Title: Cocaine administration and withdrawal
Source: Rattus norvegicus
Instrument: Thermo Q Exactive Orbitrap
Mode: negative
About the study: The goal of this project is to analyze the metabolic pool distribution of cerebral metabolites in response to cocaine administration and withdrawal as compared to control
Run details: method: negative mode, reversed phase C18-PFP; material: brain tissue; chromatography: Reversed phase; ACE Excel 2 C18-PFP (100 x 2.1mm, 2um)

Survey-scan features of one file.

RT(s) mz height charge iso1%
365 758.7 1.7e4 - -
365 857.4 1.7e4 1 70
365 953.1 1.6e4 - -
365 920.4 1.6e4 - -
365 393.4 1.4e4 - -
365 372.0 6.2e3 - -
366 657.0 2.8e4 - -
366 626.4 2.5e4 - -
366 917.2 1.8e4 - -
366 910.4 1.7e4 1 55
366 995.6 1.3e4 - -
366 860.6 1.2e4 - -
366 691.8 1.1e4 - -
366 343.3 9.5e3 - -
366 896.0 9.5e3 - -
366 894.4 8.8e3 - -
366 533.6 5.4e3 - -
366 632.9 1.8e4 - -
366 954.1 1.7e4 - -
366 632.0 1.3e4 - -
366 606.3 1.3e4 - -
366 527.5 8.3e3 - -
366 250.4 7.5e3 - -
366 381.4 6.5e3 - -
366 733.7 5.5e3 - -
367 267.3 2.3e4 - -
367 916.4 1.9e4 - -
367 644.7 1.7e4 - -
367 926.4 1.6e4 - -
367 848.4 1.4e4 - -
367 341.1 1.3e4 - -
367 600.8 1.2e4 - -
367 978.8 1.2e4 - -
367 806.5 9.9e3 - -
367 736.4 9.5e3 - -
367 955.5 9.5e3 - -
367 970.1 9.4e3 - -
367 867.0 7.4e3 - -
367 835.7 1.7e4 - -
367 981.5 1.6e4 - -
367 352.8 1.5e4 - -
367 824.6 1.4e4 - -
367 315.3 1.1e4 - -
367 619.2 1.1e4 - -
367 698.7 9.8e3 - -
367 328.6 8.0e3 - -
367 677.6 7.8e3 - -
367 815.4 7.7e3 - -
367 398.3 6.1e3 - -
367 663.8 5.6e3 - -
367 694.6 1.6e4 - -
367 953.4 1.1e4 - -
367 618.7 1.1e4 - -
367 846.8 1.1e4 - -
367 879.2 1.1e4 - -
367 681.6 1.0e4 - -
367 754.6 9.0e3 - -
367 755.7 8.2e3 - -
367 999.6 7.5e3 - -
367 985.1 7.1e3 - -
368 654.7 2.3e4 - -
368 656.0 2.2e4 - -
368 903.0 1.9e4 - -
368 650.7 1.8e4 - -
368 907.3 1.6e4 - -
368 958.6 1.5e4 - -
368 813.1 1.3e4 - -
368 970.8 1.2e4 - -
368 979.4 1.1e4 - -
368 987.3 9.3e3 - -
368 960.6 7.9e3 - -
368 699.6 7.1e3 - -
368 415.8 6.7e3 - -
368 998.8 5.6e3 - -
368 833.6 3.2e4 - -
368 656.7 2.7e4 - -
368 630.8 2.6e4 - -
368 798.0 1.6e4 - -
368 919.3 1.5e4 - -
368 947.6 1.1e4 - -
368 766.5 1.0e4 - -
368 840.1 9.6e3 - -
368 976.7 7.0e3 - -
368 684.5 5.5e3 - -
369 827.3 2.2e4 - -
369 823.9 1.7e4 - -
369 839.6 1.1e4 - -
369 982.3 1.0e4 - -
369 805.7 9.6e3 - -
369 967.7 9.0e3 - -
369 357.2 8.7e3 - -
369 397.3 8.6e3 - -
369 407.0 5.8e3 - -
369 374.9 5.4e3 - -
369 625.3 3.4e4 - -
369 885.6 2.8e4 - -
369 895.6 1.6e4 - -
369 929.5 1.5e4 - -
369 910.2 1.2e4 - -
369 992.8 1.2e4 - -
369 828.8 1.1e4 - -
369 988.8 9.9e3 - -
369 729.5 9.6e3 - -
369 921.2 9.2e3 - -
369 595.2 6.6e3 - -
369 725.8 6.4e3 - -
369 839.0 6.1e3 - -
369 997.0 5.6e3 - -
369 362.7 5.5e3 - -
370 897.5 2.6e4 - -
370 861.2 2.5e4 - -
370 810.6 2.3e4 - -
370 714.6 1.7e4 - -
370 606.4 1.7e4 - -
370 644.9 1.4e4 - -
370 372.9 1.4e4 - -
370 949.7 9.5e3 1 79
370 908.3 9.2e3 - -
370 997.8 8.6e3 1 61
370 498.8 7.5e3 - -
370 753.7 7.4e3 - -
370 187.1 7.2e3 - -
370 423.4 6.4e3 - -
370 812.7 5.8e3 - -
370 781.5 5.7e3 - -
370 776.1 5.6e3 - -
370 899.4 2.1e4 - -
370 627.4 1.8e4 - -
370 859.6 1.8e4 - -
370 642.8 1.7e4 - -
370 905.3 1.6e4 1 82
370 690.8 1.5e4 - -
370 977.7 1.3e4 - -
370 465.5 1.2e4 - -
370 815.8 1.1e4 - -
370 932.9 1.1e4 - -
370 934.8 9.3e3 - -
370 694.4 9.2e3 - -
370 362.4 8.3e3 - -
370 697.5 7.6e3 - -
370 779.7 7.4e3 - -
370 720.5 7.2e3 - -
370 669.7 5.8e3 - -
370 794.6 5.4e3 - -
370 864.2 3.4e4 - -
370 731.3 3.1e4 1 56
370 825.6 2.8e4 - -
370 936.5 2.7e4 - -
370 924.3 2.2e4 - -
370 800.2 1.7e4 - -
370 945.2 1.7e4 - -
370 607.6 1.6e4 - -
370 928.3 1.5e4 - -
370 872.3 1.1e4 - -
370 993.6 1.1e4 - -
370 824.8 9.8e3 - -
370 651.7 7.6e3 - -
370 769.5 7.6e3 - -
370 870.3 7.0e3 - -
370 961.5 6.8e3 - -
370 602.6 5.8e3 - -
370 750.9 5.5e3 - -
371 810.1 3.3e4 - -
371 903.3 3.0e4 - -
371 305.3 2.8e4 1 32
371 393.2 2.6e4 - -
371 827.7 2.4e4 1 51
371 773.6 2.0e4 1 56
371 930.3 2.0e4 - -
371 561.6 1.8e4 - -
371 892.4 1.6e4 - -
371 958.9 1.5e4 - -
371 914.1 1.5e4 - -
371 944.1 1.5e4 - -
371 941.9 1.4e4 - -
371 422.6 1.4e4 - -
371 948.2 1.3e4 - -
371 857.8 1.1e4 - -
371 801.5 1.0e4 - -
371 710.6 1.0e4 - -
371 858.9 9.3e3 - -
371 971.7 8.8e3 - -
371 308.4 8.1e3 - -
371 353.3 7.4e3 - -
371 130.0 5.5e3 - -
371 898.3 2.5e4 - -
371 771.1 1.4e4 - -
371 791.7 1.3e4 - -
371 985.2 1.1e4 - -
371 829.7 1.1e4 1 74
371 278.5 1.0e4 - -
371 378.9 8.9e3 - -
371 921.7 8.3e3 - -
371 676.8 8.0e3 - -
371 668.8 7.7e3 - -
371 259.2 6.9e3 - -
371 394.6 6.4e3 - -
371 853.5 6.1e3 - -
371 768.8 5.9e3 - -
371 766.6 5.7e3 - -
372 896.8 2.9e4 - -
372 887.2 2.0e4 - -
372 946.1 1.4e4 - -
372 848.8 1.3e4 - -
372 911.1 1.2e4 - -
372 715.6 1.2e4 - -
372 879.7 1.1e4 - -
372 965.6 1.1e4 - -
372 634.8 1.1e4 - -
372 968.3 1.0e4 - -
372 918.4 9.3e3 - -
372 972.9 9.2e3 - -
372 803.5 8.1e3 - -
372 778.4 7.9e3 - -
372 868.3 7.9e3 - -
372 786.1 7.2e3 - -
372 389.1 7.2e3 - -
372 781.8 6.3e3 1 78
372 733.6 6.1e3 - -
372 716.6 3.4e4 - -
372 650.9 1.6e4 - -
372 770.1 1.5e4 - -
372 967.5 8.9e3 - -
372 763.5 6.4e3 - -
372 894.7 6.0e3 - -
372 369.5 5.5e3 - -
373 914.7 2.4e4 - -
373 896.4 2.1e4 - -
373 654.7 1.9e4 - -
373 927.1 1.5e4 - -
373 608.0 1.3e4 - -
373 606.8 1.1e4 - -
373 954.2 9.4e3 - -
373 809.1 9.3e3 - -
373 738.6 7.1e3 - -
373 706.1 5.6e3 - -
373 842.1 3.2e4 1 73
373 441.4 2.5e4 1 38
373 912.3 1.9e4 - -
373 800.1 1.8e4 1 66
373 882.2 1.6e4 - -
373 931.3 1.5e4 1 83
373 989.3 1.3e4 - -
373 631.2 1.3e4 - -
373 753.1 1.2e4 - -
373 536.0 1.1e4 - -
373 629.8 1.0e4 - -
373 773.0 1.0e4 - -
373 519.5 8.0e3 1 42
373 867.2 7.3e3 - -
373 840.4 6.7e3 - -
373 854.5 6.2e3 - -
373 770.8 2.3e4 1 50
373 916.1 2.2e4 - -
373 792.8 2.1e4 - -
373 425.3 1.8e4 1 41
373 855.9 1.8e4 - -
373 938.1 1.5e4 - -
373 865.7 1.5e4 - -
373 944.9 1.5e4 - -
373 964.4 1.3e4 - -
373 280.4 1.2e4 - -
373 795.5 1.1e4 - -
373 752.8 1.1e4 - -
373 805.9 1.0e4 - -
373 820.5 9.2e3 - -
373 676.3 9.0e3 1 58
373 984.3 8.9e3 - -
373 994.5 7.3e3 - -
373 755.4 6.7e3 - -
373 784.6 6.7e3 - -
373 975.9 6.7e3 - -
373 704.7 6.6e3 - -
373 804.9 6.6e3 - -
374 536.6 3.2e4 1 42
374 792.0 1.9e4 - -
374 709.5 1.8e4 - -
374 967.0 1.8e4 - -
374 958.0 1.7e4 - -
374 857.5 1.7e4 - -
374 981.2 1.6e4 - -
374 797.3 1.3e4 - -
374 712.5 1.2e4 - -
374 821.5 1.2e4 1 54
374 679.3 1.1e4 - -
374 756.7 8.6e3 - -
374 752.2 8.3e3 - -
374 983.1 6.2e3 - -
374 708.6 5.6e3 - -
374 860.7 2.3e4 - -
374 866.2 1.7e4 - -
374 972.1 1.4e4 - -
374 938.5 1.4e4 - -
374 910.2 1.3e4 - -
374 355.0 1.2e4 - -
374 855.3 1.1e4 - -
374 940.6 1.1e4 - -
374 991.7 9.8e3 - -
374 962.2 9.6e3 - -
374 966.1 9.4e3 - -
374 754.0 9.2e3 - -
374 998.4 8.9e3 - -
374 996.6 8.5e3 - -
374 820.0 8.4e3 - -
374 372.9 8.0e3 - -
374 846.6 8.0e3 - -
374 952.4 7.6e3 - -
374 322.4 6.3e3 - -
374 970.7 6.2e3 - -
374 399.6 6.0e3 - -
375 898.9 2.4e4 - -
375 915.5 2.2e4 - -
375 966.6 1.5e4 - -
375 987.6 1.5e4 - -
375 793.7 1.5e4 - -
375 980.2 1.4e4 - -
375 982.5 1.4e4 - -
375 754.9 1.3e4 1 34
375 167.0 1.2e4 - -
375 963.3 1.1e4 - -
375 968.8 9.8e3 - -
375 777.4 8.2e3 - -
375 655.0 7.7e3 - -
375 935.7 7.4e3 - -
375 939.2 1.9e4 1 52
375 907.1 1.5e4 - -
375 986.1 1.5e4 - -
375 822.4 1.4e4 - -
375 950.2 1.3e4 - -
375 978.3 1.2e4 - -
375 959.7 1.2e4 - -
375 866.6 9.0e3 - -
375 881.1 8.9e3 - -
375 816.2 7.8e3 - -
375 965.3 7.5e3 - -
375 681.7 6.1e3 - -
376 506.8 1.4e4 - -
376 957.4 1.1e4 - -
376 778.9 8.3e3 - -
376 356.1 8.3e3 - -
376 968.0 8.0e3 - -
376 837.9 6.7e3 - -
376 454.7 6.5e3 - -
376 703.0 6.3e3 - -
376 932.7 6.3e3 - -
376 840.1 6.0e3 - -
376 751.7 5.7e3 - -
376 165.1 5.4e3 - -
376 334.7 3.1e4 - -
376 356.7 2.9e4 - -
376 440.6 2.7e4 - -
376 484.7 2.4e4 1 14
376 824.7 1.9e4 1 65
376 145.0 1.7e4 - -
376 189.0 8.5e3 - -
376 468.9 5.9e3 - -
376 696.5 5.8e3 - -
377 272.8 1.9e4 - -
377 612.9 1.7e4 - -
377 101.0 1.5e4 - -
377 507.0 1.5e4 - -
377 185.0 1.4e4 - -
377 378.7 1.3e4 - -
377 348.8 9.6e3 - -
377 264.7 8.9e3 - -
377 392.8 8.8e3 - -
377 389.8 7.7e3 - -
377 250.7 2.1e4 - -
377 370.7 1.3e4 - -
377 348.0 1.1e4 - -
377 431.7 6.9e3 - -
378 228.8 1.7e4 1 7
378 436.9 7.6e3 - -
378 286.8 7.4e3 - -
378 206.8 5.8e3 - -
378 590.6 9.3e3 - -
378 416.9 5.6e3 - -
378 418.9 5.4e3 - -
378 440.0 1.1e4 - -
382 350.8 6.6e3 - -
